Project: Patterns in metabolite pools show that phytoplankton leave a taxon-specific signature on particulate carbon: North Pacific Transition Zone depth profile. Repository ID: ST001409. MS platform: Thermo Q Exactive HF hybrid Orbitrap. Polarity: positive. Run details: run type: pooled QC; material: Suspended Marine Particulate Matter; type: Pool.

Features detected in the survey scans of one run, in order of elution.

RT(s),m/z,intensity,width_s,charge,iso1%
135,182.165,4.9e4,83,-,-
135,336.326,3.8e4,5,-,-
136,264.159,1.1e5,26,-,-
136,121.065,9.5e4,15,-,-
136,158.118,4.6e4,7,-,-
136,105.045,4.3e4,34,-,-
137,126.092,1.3e5,19,-,-
137,302.207,8.6e4,9,-,-
137,223.094,8.2e4,17,-,-
137,190.098,8.1e4,125,-,-
137,594.363,6.3e4,5,-,-
137,332.218,5.4e4,6,-,-
137,208.108,4.0e4,44,-,-
138,347.160,1.3e5,5,-,-
138,165.102,1.2e5,391,-,-
138,166.094,9.4e4,10,-,-
138,269.160,8.3e4,5,-,-
138,93.070,7.8e4,19,-,-
138,324.192,5.8e4,13,-,-
138,163.087,5.1e4,78,-,-
138,216.124,5.0e4,247,-,-
138,217.155,2.3e5,4,-,-
138,187.144,2.2e5,5,-,-
138,193.134,1.6e5,132,-,-
138,105.070,1.6e5,12,-,-
138,262.165,1.4e5,12,-,-
138,166.086,1.4e5,10,-,-
138,259.255,1.3e5,6,-,-
138,95.086,1.3e5,14,-,-
138,117.070,1.3e5,12,-,-
138,356.155,1.3e5,4,-,-
138,148.087,1.2e5,139,-,-
138,359.229,1.2e5,4,-,-
138,138.103,1.0e5,87,-,-
138,164.082,1.0e5,125,-,-
138,180.113,8.8e4,32,-,-
138,255.134,8.6e4,6,-,-
138,329.150,8.5e4,4,-,-
138,288.192,8.4e4,5,-,-
138,135.081,8.3e4,11,-,-
138,136.062,8.2e4,27,-,-
138,249.127,7.9e4,4,-,-
138,141.102,7.8e4,15,-,-
138,285.153,7.7e4,15,-,-
138,289.676,7.5e4,5,-,-
138,179.093,7.5e4,36,-,-
138,123.117,7.5e4,6,-,-
138,97.065,7.2e4,47,-,-
138,373.245,7.1e4,6,-,-
138,246.134,7.0e4,36,-,-
138,300.181,6.9e4,11,-,-
138,175.098,6.9e4,137,-,-
138,176.082,6.9e4,14,-,-
138,149.071,6.7e4,11,-,-
138,211.108,6.4e4,20,-,-
138,155.118,6.0e4,22,-,-
138,192.113,6.0e4,66,-,-
138,310.176,5.4e4,4,-,-
138,114.055,5.3e4,27,-,-
138,346.223,5.3e4,19,-,-
138,219.124,5.1e4,65,-,-
138,362.218,4.9e4,9,-,-
138,298.165,4.7e4,15,-,-
138,184.097,4.7e4,45,-,-
138,258.169,4.7e4,7,-,-
138,183.113,4.6e4,34,-,-
138,145.097,4.6e4,28,-,-
138,147.055,4.1e4,10,-,-
138,316.176,4.0e4,21,-,-
138,174.103,3.6e4,19,-,-
139,89.060,2.2e5,4,-,-
139,110.060,2.1e5,8,-,-
139,139.087,2.0e5,33,-,-
139,152.082,2.0e5,139,-,-
139,201.112,1.8e5,5,-,-
139,300.192,1.7e5,5,-,-
139,295.165,1.7e5,5,-,-
139,203.139,1.6e5,12,-,-
139,169.086,1.5e5,5,-,-
139,237.123,1.4e5,6,-,-
139,316.285,1.3e5,5,-,-
139,191.093,1.2e5,6,-,-
139,142.086,1.2e5,111,-,-
139,120.081,1.2e5,10,-,-
139,196.145,1.2e5,4,-,-
139,154.097,1.2e5,62,-,-
139,263.111,1.1e5,5,-,-
139,189.113,1.1e5,138,-,-
139,154.080,1.1e5,5,-,-
139,188.128,1.1e5,10,-,-
139,190.072,1.0e5,7,-,-
139,204.124,1.0e5,5,-,-
139,232.119,9.7e4,8,-,-
139,280.155,9.5e4,5,-,-
139,181.108,9.1e4,137,-,-
139,210.113,9.0e4,8,-,-
139,156.102,8.9e4,10,-,-
139,198.113,8.7e4,21,-,-
139,167.082,8.5e4,21,-,-
139,137.071,8.4e4,135,-,-
139,193.109,7.9e4,98,-,-
139,144.102,7.7e4,19,-,-
139,196.108,7.5e4,19,-,-
139,128.107,7.3e4,7,-,-
139,141.066,7.1e4,31,-,-
139,256.166,7.1e4,15,-,-
139,231.124,7.0e4,33,-,-
139,245.150,6.5e4,4,-,-
139,205.109,6.1e4,137,-,-
139,138.091,6.1e4,34,-,-
139,244.154,6.0e4,22,-,-
139,229.119,5.9e4,149,-,-
139,137.082,5.9e4,20,-,-
139,242.139,5.8e4,5,-,-
139,150.066,5.7e4,66,-,-
139,254.139,5.3e4,5,-,-
139,152.107,5.2e4,32,-,-
139,244.119,5.1e4,51,-,-
139,209.129,4.9e4,18,-,-
139,154.086,4.7e4,15,-,-
139,242.284,4.6e4,5,-,-
139,115.087,4.6e4,28,-,-
139,202.108,4.6e4,19,-,-
139,139.075,4.5e4,12,-,-
139,176.093,4.3e4,12,-,-
139,204.113,4.2e4,40,-,-
139,140.071,4.2e4,25,-,-
139,115.051,4.0e4,127,-,-
139,194.093,4.0e4,43,-,-
139,225.123,3.8e4,28,-,-
139,188.118,3.6e4,6,-,-
140,228.123,2.1e5,13,-,-
140,163.098,2.0e5,10,-,-
140,142.098,1.6e5,7,-,-
140,84.045,1.2e5,25,-,-
140,187.004,1.1e5,6,-,-
140,173.129,1.1e5,4,-,-
140,178.086,1.1e5,5,-,-
140,82.066,8.8e4,23,-,-
140,166.109,8.0e4,6,-,-
140,84.056,7.8e4,10,-,-
140,227.139,7.6e4,38,-,-
140,176.118,6.2e4,19,-,-
140,152.071,6.0e4,33,-,-
140,195.113,5.4e4,190,-,-
140,164.093,4.6e4,20,-,-
141,136.076,8.1e4,13,-,-
141,329.280,7.0e4,8,-,-
141,170.092,4.6e4,28,-,-
141,130.061,4.0e4,8,-,-
141,150.091,4.0e4,93,-,-
141,93.045,3.6e4,6,-,-
142,69.045,2.0e5,159,-,-
142,380.174,1.0e5,9,-,-
142,394.189,8.9e4,9,-,-
142,181.097,5.9e4,71,-,-
142,105.066,5.6e4,300,-,-
142,422.184,5.1e4,68,-,-
142,578.274,4.5e4,7,-,-
142,169.109,3.8e4,15,-,-
143,315.301,2.1e5,9,1,21
143,149.082,1.4e5,146,-,-
143,298.097,6.2e4,8,-,-
143,165.077,6.0e4,16,-,-
143,373.093,4.9e4,10,-,-
143,96.058,4.9e4,77,-,-
143,106.066,4.7e4,62,-,-
143,211.300,4.6e4,17,-,-
143,158.081,4.5e4,8,-,-
143,199.144,4.3e4,15,-,-
143,159.113,3.8e4,7,-,-
144,116.119,1.9e5,165,-,-
144,111.067,1.5e5,129,-,-
144,445.667,9.4e4,27,-,-
144,135.067,8.6e4,121,-,-
144,257.113,8.0e4,16,-,-
144,658.251,7.8e4,25,-,-
144,261.160,5.5e4,35,-,-
144,330.264,5.3e4,14,-,-
144,105.074,4.4e4,14,-,-
144,113.084,3.6e4,19,-,-
144,181.014,3.5e4,11,-,-
144,89.080,3.2e4,10,-,-
145,139.018,1.5e5,29,-,-
145,147.113,6.0e4,44,-,-
145,112.095,4.4e4,10,-,-
145,283.165,4.3e4,7,-,-
145,210.076,3.9e4,17,-,-
145,280.121,3.7e4,9,-,-
145,227.549,3.6e4,8,-,-
145,192.138,3.3e4,22,-,-
146,126.078,9.8e4,149,-,-
146,656.755,8.3e4,28,-,-
146,88.051,4.8e4,25,-,-
146,275.143,3.8e4,6,-,-
146,414.989,3.7e4,5,-,-
146,100.051,3.4e4,25,-,-
147,213.094,1.6e5,53,-,-
147,456.156,6.1e4,86,-,-
147,256.300,5.9e4,26,-,-
147,445.274,4.7e4,96,-,-
147,177.077,4.6e4,11,-,-
147,110.080,4.4e4,37,-,-
147,139.988,4.1e4,18,-,-
147,285.030,3.9e4,26,-,-
147,122.060,3.6e4,24,-,-
148,550.709,2.0e5,42,1,41
148,867.341,7.7e4,29,1,48
148,350.612,5.1e4,11,-,-
148,178.986,4.7e4,30,-,-
148,270.134,4.5e4,14,-,-
148,214.127,4.5e4,66,-,-
148,117.103,3.7e4,8,-,-
148,331.202,3.5e4,8,-,-
148,336.326,3.2e4,6,-,-
148,63.058,3.0e4,8,-,-
148,180.159,4.1e4,147,-,-
149,657.255,1.6e5,49,-,-
149,119.086,1.4e5,6,-,-
150,258.157,7.7e4,25,-,-
150,152.118,3.6e4,27,-,-
150,73.077,3.6e4,14,-,-
150,449.265,3.6e4,24,-,-
151,324.077,5.2e4,5,-,-
151,75.094,3.0e4,7,-,-
152,323.175,8.2e4,30,-,-
152,383.400,7.6e4,37,-,-
152,68.050,3.1e4,15,-,-
153,429.279,1.9e5,46,-,-
153,467.147,8.2e4,34,-,-
153,212.033,7.6e4,171,-,-
153,382.200,7.0e4,46,-,-
153,182.165,4.4e4,81,-,-
153,79.022,3.8e4,9,-,-
153,152.107,3.0e4,8,-,-
154,339.621,2.1e5,171,2,41
154,446.168,1.8e5,116,-,-
154,398.265,6.4e4,48,-,-
154,461.139,6.0e4,93,-,-
154,193.002,5.6e4,24,-,-
154,286.213,5.1e4,55,-,-
154,427.026,4.4e4,25,-,-
154,327.337,3.9e4,31,-,-
154,199.181,3.7e4,12,-,-
154,279.159,3.6e4,20,-,-
154,162.091,3.5e4,16,-,-
155,89.071,1.2e5,22,-,-
156,84.058,7.4e4,5,-,-
156,135.081,3.1e4,7,-,-
157,302.139,4.6e4,29,-,-
157,177.077,3.3e4,7,-,-
157,277.199,3.3e4,9,-,-
158,151.092,1.1e5,12,-,-
158,244.154,5.9e4,8,-,-
158,323.270,3.4e4,20,-,-
158,578.274,3.0e4,12,-,-
158,447.160,7.3e4,88,-,-
158,593.199,3.1e4,11,-,-
159,551.211,9.7e4,45,-,-
159,430.281,3.7e4,20,-,-
159,161.096,3.0e4,6,-,-
160,256.059,6.4e4,45,-,-
160,62.982,3.9e4,46,-,-
160,208.155,3.1e4,19,-,-
161,381.238,6.1e4,43,-,-
161,259.148,5.7e4,26,-,-
161,132.138,3.7e4,19,-,-
161,66.035,3.2e4,6,-,-
162,151.012,1.9e5,25,-,-
162,302.223,4.7e4,26,-,-
162,131.163,3.8e4,48,-,-
162,341.919,3.3e4,20,-,-
162,272.150,3.3e4,20,-,-
163,239.944,7.3e4,26,-,-
163,342.107,5.4e4,20,-,-
163,141.139,4.6e4,27,-,-
163,223.896,3.1e4,17,-,-
164,297.050,1.5e5,35,-,-
164,384.978,1.1e5,32,-,-
164,237.946,8.8e4,17,-,-
164,143.154,5.7e4,106,-,-
164,193.144,3.5e4,15,-,-
164,288.207,3.4e4,23,-,-
164,403.025,3.3e4,18,-,-
165,357.968,1.2e5,32,-,-
165,119.086,8.1e4,11,-,-
165,358.234,3.8e4,22,-,-
165,115.095,3.8e4,35,-,-
166,400.992,1.2e5,38,-,-
166,243.207,1.1e5,77,-,-
166,359.966,5.7e4,25,-,-
166,324.077,4.5e4,11,-,-
166,165.077,3.5e4,13,-,-
166,316.176,3.1e4,37,-,-
167,386.977,6.9e4,25,-,-
168,281.150,3.4e4,18,-,-
168,97.040,1.8e5,16,-,-
168,179.118,5.0e4,359,-,-
168,188.128,3.0e4,13,-,-
169,339.264,5.9e4,33,-,-
171,155.107,3.2e4,22,-,-
171,367.952,3.1e4,11,-,-
172,152.118,4.2e4,8,-,-
172,279.159,4.0e4,21,-,-
172,217.155,3.3e4,24,-,-
172,181.134,3.1e4,11,-,-
172,225.123,3.0e4,22,-,-
172,240.171,3.0e4,6,-,-
173,219.899,1.3e5,53,-,-
173,199.144,3.7e4,8,-,-
173,488.844,3.5e4,33,-,-
173,165.077,3.5e4,5,-,-
173,189.002,3.4e4,11,-,-
174,221.898,1.2e5,56,-,-
174,149.107,3.5e4,17,-,-
174,288.144,3.2e4,19,-,-
174,158.081,3.1e4,6,-,-
174,206.129,3.0e4,11,-,-
175,154.086,3.1e4,23,-,-
176,238.915,6.0e4,52,-,-
176,277.199,4.4e4,17,-,-
176,168.102,3.6e4,5,-,-
177,195.124,6.0e4,67,-,-
177,98.080,3.3e4,14,-,-
178,168.096,1.6e5,22,-,-
178,161.096,3.6e4,28,-,-
178,133.076,3.0e4,30,-,-
178,183.113,3.1e4,9,-,-
179,458.883,7.4e4,48,-,-
179,199.049,5.0e4,126,-,-
179,107.086,3.7e4,26,-,-
179,93.045,3.1e4,16,-,-
180,197.122,4.5e4,18,-,-
181,318.170,4.3e4,107,-,-
181,145.097,3.3e4,16,-,-
182,314.186,1.2e5,22,-,-
182,167.007,8.6e4,42,-,-
182,153.102,8.4e4,296,-,-
182,131.082,8.2e4,23,-,-
182,148.097,7.8e4,24,-,-
182,226.180,3.5e4,16,-,-
183,126.078,9.0e4,62,-,-
183,192.096,6.0e4,28,-,-
183,106.053,4.8e4,45,-,-
183,126.086,4.6e4,19,-,-
183,295.166,4.1e4,57,-,-
183,166.109,3.9e4,16,-,-
183,114.055,3.5e4,25,-,-
183,177.055,3.2e4,7,-,-
183,122.060,3.2e4,20,-,-
183,336.326,3.0e4,7,-,-
184,187.004,6.7e4,42,-,-
184,274.274,4.0e4,36,-,-
184,149.060,3.7e4,33,-,-
184,187.097,3.6e4,21,-,-
184,223.896,3.3e4,7,-,-
184,210.076,3.2e4,6,-,-
185,166.061,1.2e5,15,-,-
185,356.938,4.7e4,36,-,-
185,359.243,4.7e4,29,-,-
185,222.149,4.4e4,30,-,-
185,124.112,4.1e4,33,-,-
185,323.851,3.4e4,24,-,-
185,181.134,3.0e4,8,-,-
185,192.138,3.0e4,20,-,-
186,135.097,6.6e4,22,-,-
186,158.081,3.0e4,8,-,-
187,301.176,4.6e4,8,-,-
187,106.066,3.9e4,19,-,-
188,315.191,5.7e4,32,-,-
188,153.139,4.5e4,165,-,-
188,283.165,3.3e4,26,-,-
188,281.150,3.1e4,15,-,-
188,234.912,5.7e4,53,-,-
188,147.977,5.0e4,62,-,-
188,142.123,4.9e4,244,-,-
188,100.059,4.1e4,74,-,-
188,193.144,3.9e4,21,-,-
188,93.045,3.3e4,19,-,-
188,394.189,3.2e4,16,-,-
189,240.171,3.8e4,26,-,-
189,196.085,3.5e4,15,-,-
189,280.170,3.5e4,6,-,-
189,97.065,3.3e4,23,-,-
190,325.849,4.6e4,46,-,-
190,203.129,3.7e4,47,-,-
190,533.800,3.4e4,12,-,-
190,370.821,3.4e4,20,-,-
190,166.117,3.4e4,102,-,-
191,365.207,1.4e5,264,-,-
191,456.885,8.2e4,62,-,-
191,211.300,3.8e4,20,-,-
192,106.053,3.6e4,11,-,-
192,110.080,3.5e4,44,-,-
192,277.935,3.5e4,12,-,-
192,283.819,3.5e4,10,-,-
193,236.910,5.3e4,55,-,-
193,164.093,3.4e4,25,-,-
193,194.075,3.3e4,9,-,-
193,225.123,3.3e4,15,-,-
